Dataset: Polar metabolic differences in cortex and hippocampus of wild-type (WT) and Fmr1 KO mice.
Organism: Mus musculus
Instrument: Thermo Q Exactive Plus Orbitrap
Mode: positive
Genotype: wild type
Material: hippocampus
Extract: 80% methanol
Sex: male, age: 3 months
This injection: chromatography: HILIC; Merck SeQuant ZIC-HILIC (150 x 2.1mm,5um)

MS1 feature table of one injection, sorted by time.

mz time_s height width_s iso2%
124.112 119 7.7e4 6 -
566.428 121 4.4e5 12 -
344.228 121 3.6e5 9 -
215.175 121 3.4e5 10 -
526.258 121 1.8e5 9 -
327.201 121 1.4e5 9 -
302.232 121 1.1e5 7 -
212.164 122 4.5e5 7 -
283.175 122 4.4e5 7 -
253.164 122 3.7e5 9 -
300.202 122 3.4e5 7 -
890.656 122 2.2e5 36 -
245.186 122 1.9e5 9 -
546.524 122 1.4e5 9 -
380.256 122 1.3e5 12 -
872.644 122 1.2e5 10 -
209.117 122 1.2e5 22 -
189.164 122 8.7e4 9 -
306.264 122 7.5e4 9 -
187.144 122 6.9e4 19 -
73.026 124 5.5e5 6 -
209.138 124 4.8e5 7 -
256.081 124 3.8e5 9 -
583.198 124 3.5e5 9 -
304.167 124 3.3e5 6 -
287.141 124 3.3e5 7 -
138.055 124 3.2e5 10 -
316.103 124 3.2e5 9 -
197.045 124 3.1e5 9 -
216.159 124 3.1e5 7 -
231.170 124 3.0e5 9 -
231.078 124 3.0e5 6 -
229.191 124 3.0e5 6 -
576.571 124 2.8e5 7 -
151.039 124 2.7e5 9 -
456.332 124 2.5e5 6 -
334.113 124 1.9e5 7 -
179.034 124 1.8e5 7 -
214.071 124 1.8e5 7 -
745.251 124 1.8e5 9 -
126.055 124 1.7e5 9 -
196.060 124 1.7e5 9 -
594.582 124 1.6e5 12 -
232.081 124 1.6e5 7 -
990.340 124 1.5e5 10 -
175.016 124 1.5e5 6 -
167.034 124 1.4e5 12 -
73.137 124 1.3e5 6 -
381.188 124 1.3e5 13 -
660.243 124 1.2e5 9 -
170.154 124 1.2e5 6 -
218.085 124 1.2e5 9 -
215.055 124 1.1e5 10 -
382.271 124 1.1e5 10 -
400.244 124 1.1e5 13 -
184.060 124 1.1e5 7 -
150.055 124 1.1e5 16 -
184.170 124 1.1e5 7 -
456.216 124 1.0e5 6 -
168.066 124 1.0e5 16 -
265.155 124 9.5e4 9 -
95.050 124 9.1e4 32 -
178.050 124 8.8e4 7 -
328.223 124 8.4e4 7 -
225.112 124 8.4e4 13 -
123.044 124 8.1e4 6 -
136.039 124 8.1e4 6 -
344.254 124 7.5e4 6 -
201.112 124 6.5e4 10 -
116.071 125 4.4e5 19 -
458.195 125 3.9e5 6 -
434.195 125 3.8e5 7 -
120.081 125 3.4e5 12 -
245.138 125 3.3e5 6 -
238.107 125 2.9e5 6 -
216.069 125 2.7e5 6 -
227.128 125 2.7e5 19 -
220.097 125 2.4e5 7 -
462.190 125 2.0e5 6 -
288.217 125 1.6e5 6 -
166.086 125 1.5e5 22 -
133.086 125 1.5e5 16 -
228.123 125 1.3e5 19 -
208.097 125 1.3e5 9 -
204.123 125 1.2e5 10 -
812.368 125 1.2e5 7 -
372.249 125 1.1e5 9 -
192.159 125 1.1e5 15 -
529.298 125 9.2e4 13 -
476.206 125 8.9e4 7 -
213.112 125 7.9e4 26 -
137.060 125 6.8e4 19 -
436.211 126 1.2e5 7 -
318.181 126 1.0e5 14 -
478.222 126 1.0e5 6 -
460.253 126 9.6e4 7 -
196.097 126 9.2e4 16 -
843.795 126 8.5e4 10 -
261.127 126 7.6e4 12 -
260.185 128 5.0e5 26 -
